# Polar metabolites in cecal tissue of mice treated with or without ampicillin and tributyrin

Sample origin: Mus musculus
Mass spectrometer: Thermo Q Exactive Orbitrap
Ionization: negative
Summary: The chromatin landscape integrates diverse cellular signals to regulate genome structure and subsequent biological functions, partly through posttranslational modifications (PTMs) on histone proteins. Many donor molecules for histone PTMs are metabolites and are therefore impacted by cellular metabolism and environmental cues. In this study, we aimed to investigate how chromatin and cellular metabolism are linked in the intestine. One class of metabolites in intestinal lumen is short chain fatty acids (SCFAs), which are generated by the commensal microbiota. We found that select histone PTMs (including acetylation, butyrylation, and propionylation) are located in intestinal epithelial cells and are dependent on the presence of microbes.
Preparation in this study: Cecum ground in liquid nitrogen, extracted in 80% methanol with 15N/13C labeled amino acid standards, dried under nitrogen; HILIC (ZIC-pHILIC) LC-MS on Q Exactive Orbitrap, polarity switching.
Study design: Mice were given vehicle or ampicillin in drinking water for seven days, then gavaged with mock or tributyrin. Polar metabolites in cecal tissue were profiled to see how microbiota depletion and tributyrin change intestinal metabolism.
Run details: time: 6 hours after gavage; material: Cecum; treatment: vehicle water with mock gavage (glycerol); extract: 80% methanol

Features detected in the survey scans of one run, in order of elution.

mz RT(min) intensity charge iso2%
301.166 4.84 5.2e4 - -
344.244 4.84 5.2e4 - -
169.087 4.84 5.1e4 - -
140.072 4.84 4.8e4 - -
139.077 4.84 4.7e4 - -
97.030 4.84 4.3e4 - -
351.184 4.84 3.5e4 - -
167.071 4.84 3.4e4 - -
247.119 4.84 3.3e4 - -
503.339 4.84 3.8e5 1 -
487.343 4.84 3.7e5 1 -
503.301 4.84 3.6e5 - -
492.346 4.84 3.6e5 1 -
526.351 4.84 3.3e5 1 -
512.299 4.84 3.0e5 1 -
460.284 4.84 3.0e5 1 -
461.250 4.84 2.7e5 2 -
504.309 4.84 2.6e5 1 -
450.299 4.84 2.6e5 - -
447.312 4.84 2.5e5 1 -
457.298 4.84 2.2e5 1 -
489.324 4.84 2.2e5 - -
511.183 4.84 1.4e5 - -
692.451 4.84 1.4e5 - -
465.932 4.84 1.4e5 - -
490.329 4.84 1.4e5 - -
535.273 4.84 8.9e4 - -
483.152 4.84 8.8e4 - -
448.174 4.84 8.5e4 - -
474.262 4.84 8.4e4 - -
678.399 4.84 8.1e4 - -
572.035 4.84 7.8e4 - -
794.498 4.84 7.4e4 - -
513.289 4.84 7.2e4 - -
449.291 4.84 7.2e4 - -
542.311 4.84 7.1e4 - -
475.266 4.84 7.0e4 - -
534.356 4.84 6.5e4 - -
519.331 4.84 6.4e4 - -
479.335 4.84 6.3e4 - -
493.316 4.84 6.0e4 - -
570.309 4.84 5.4e4 - -
473.290 4.84 5.1e4 - -
461.328 4.84 5.0e4 - -
583.371 4.84 4.6e4 - -
477.322 4.84 4.0e4 - -
439.180 4.84 3.7e4 - -
866.592 4.84 3.5e4 - -
173.118 4.87 3.2e5 - -
243.124 4.87 2.3e5 - -
343.213 4.87 2.1e5 1 -
57.034 4.87 1.4e5 - -
239.140 4.87 1.2e5 - -
375.185 4.87 1.0e5 - -
360.239 4.87 9.2e4 - -
113.036 4.87 8.8e4 - -
211.028 4.87 8.6e4 - -
303.218 4.87 8.1e4 - -
155.108 4.87 7.7e4 - -
201.113 4.87 7.0e4 - -
316.117 4.87 6.7e4 - -
227.129 4.87 6.2e4 - -
313.238 4.87 5.4e4 - -
285.126 4.87 5.4e4 - -
267.133 4.87 5.2e4 - -
202.109 4.87 4.8e4 - -
103.040 4.87 4.1e4 - -
136.040 4.87 3.4e4 - -
466.332 4.87 3.9e5 1 -
466.295 4.87 3.8e5 1 -
783.579 4.87 3.4e5 1 -
621.305 4.87 2.3e5 1 -
664.420 4.87 1.9e5 1 -
758.498 4.87 1.7e5 1 -
445.296 4.87 1.6e5 1 -
596.322 4.87 1.3e5 1 -
643.289 4.87 1.3e5 - -
608.357 4.87 1.2e5 1 -
650.404 4.87 1.1e5 - -
622.373 4.87 7.5e4 - -
579.262 4.87 7.1e4 - -
634.373 4.87 6.5e4 - -
494.289 4.87 6.3e4 - -
567.027 4.87 6.2e4 - -
647.321 4.87 5.3e4 - -
745.522 4.87 5.1e4 - -
798.529 4.87 5.0e4 - -
622.336 4.87 5.0e4 - -
872.601 4.87 5.0e4 - -
804.540 4.87 4.7e4 - -
802.526 4.87 4.4e4 - -
532.268 4.87 4.4e4 - -
606.378 4.87 4.3e4 - -
342.088 4.90 2.5e5 - -
60.977 4.90 1.4e5 - -
214.145 4.90 1.2e5 1 -
135.045 4.90 7.4e4 - -
296.082 4.90 5.4e4 - -
97.066 4.90 4.9e4 - -
791.554 4.90 2.0e5 - -
496.305 4.90 2.0e5 1 -
620.293 4.90 1.9e5 - -
483.311 4.90 1.6e5 1 -
636.389 4.90 1.2e5 - -
775.534 4.90 1.1e5 - -
723.494 4.90 1.0e5 1 -
650.368 4.90 5.4e4 - -
572.298 4.90 4.8e4 - -
817.580 4.90 4.6e4 - -
468.273 4.90 4.4e4 - -
550.315 4.90 4.1e4 - -
851.565 4.90 3.9e4 - -
61.008 4.93 1.5e5 - -
194.049 4.93 1.3e5 - -
157.123 4.93 8.8e4 - -
132.075 4.93 4.0e4 - -
568.268 4.93 5.9e4 - -
469.226 4.93 5.0e4 - -
102.056 4.96 2.9e5 - -
151.051 4.96 2.5e5 - -
93.010 4.96 7.7e4 - -
134.895 4.96 4.5e4 - -
248.114 4.96 3.4e4 - -
494.362 4.96 5.6e4 - -
768.551 4.96 3.9e4 - -
241.083 4.99 2.2e5 - -
133.052 4.99 2.1e5 - -
287.088 4.99 1.8e5 1 -
131.037 4.99 1.7e5 - -
163.025 4.99 1.1e5 - -
146.072 4.99 6.7e4 - -
146.036 4.99 5.5e4 - -
177.078 4.99 5.1e4 - -
104.026 4.99 5.0e4 - -
127.051 4.99 4.7e4 - -
174.079 4.99 4.1e4 - -
189.078 4.99 3.9e4 - -
97.005 4.99 3.9e4 - -
198.078 4.99 3.9e4 - -
133.041 4.99 3.8e4 - -
116.026 4.99 3.7e4 - -
404.310 4.99 3.7e4 - -
200.094 4.99 3.5e4 - -
213.089 4.99 3.5e4 - -
61.024 4.99 3.4e4 - -
160.052 4.99 3.4e4 - -
674.486 4.99 6.9e4 - -
714.509 4.99 3.8e4 - -
697.293 4.99 3.4e4 1 -
152.083 5.02 5.9e4 - -
135.068 5.02 4.3e4 - -
162.079 5.02 4.0e4 - -
277.060 5.02 3.5e4 - -
166.062 5.02 3.3e4 - -
697.482 5.02 7.2e4 - -
465.304 5.02 3.5e4 - -
60.978 5.05 1.3e5 - -
93.010 5.08 7.3e4 - -
701.535 5.09 3.8e4 - -
72.992 5.20 1.3e5 - -
871.591 5.21 4.5e4 - -
698.514 5.21 3.8e4 - -
186.079 5.23 1.4e5 - -
61.009 5.23 1.3e5 - -
152.986 5.23 9.6e4 - -
144.057 5.23 8.0e4 - -
161.083 5.23 7.2e4 - -
285.207 5.23 6.2e4 - -
94.041 5.23 5.4e4 - -
191.057 5.23 5.0e4 - -
116.035 5.23 4.5e4 - -
158.047 5.23 4.3e4 - -
848.602 5.24 7.1e4 1 13
833.610 5.24 5.0e4 - -
61.007 5.27 6.1e4 - -
141.019 5.27 3.8e4 - -
868.571 5.27 4.1e4 - -
60.977 5.30 1.4e5 - -
122.000 5.30 3.6e4 - -
469.296 5.30 3.3e5 1 -
82.030 5.33 3.4e5 - -
66.010 5.33 2.2e5 - -
69.009 5.33 1.7e5 - -
122.036 5.33 1.4e5 - -
59.985 5.33 9.1e4 - -
107.038 5.33 7.2e4 - -
146.036 5.33 5.4e4 - -
162.079 5.33 4.6e4 - -
148.063 5.33 4.5e4 - -
139.051 5.33 4.4e4 - -
202.073 5.33 3.9e4 - -
133.060 5.33 3.6e4 - -
549.001 5.33 7.1e4 - -
822.578 5.33 4.6e4 - -
131.036 5.36 1.9e5 - -
86.025 5.36 1.4e5 - -
67.030 5.36 8.0e4 - -
172.063 5.36 7.7e4 - -
135.068 5.36 7.3e4 - -
94.005 5.36 6.7e4 - -
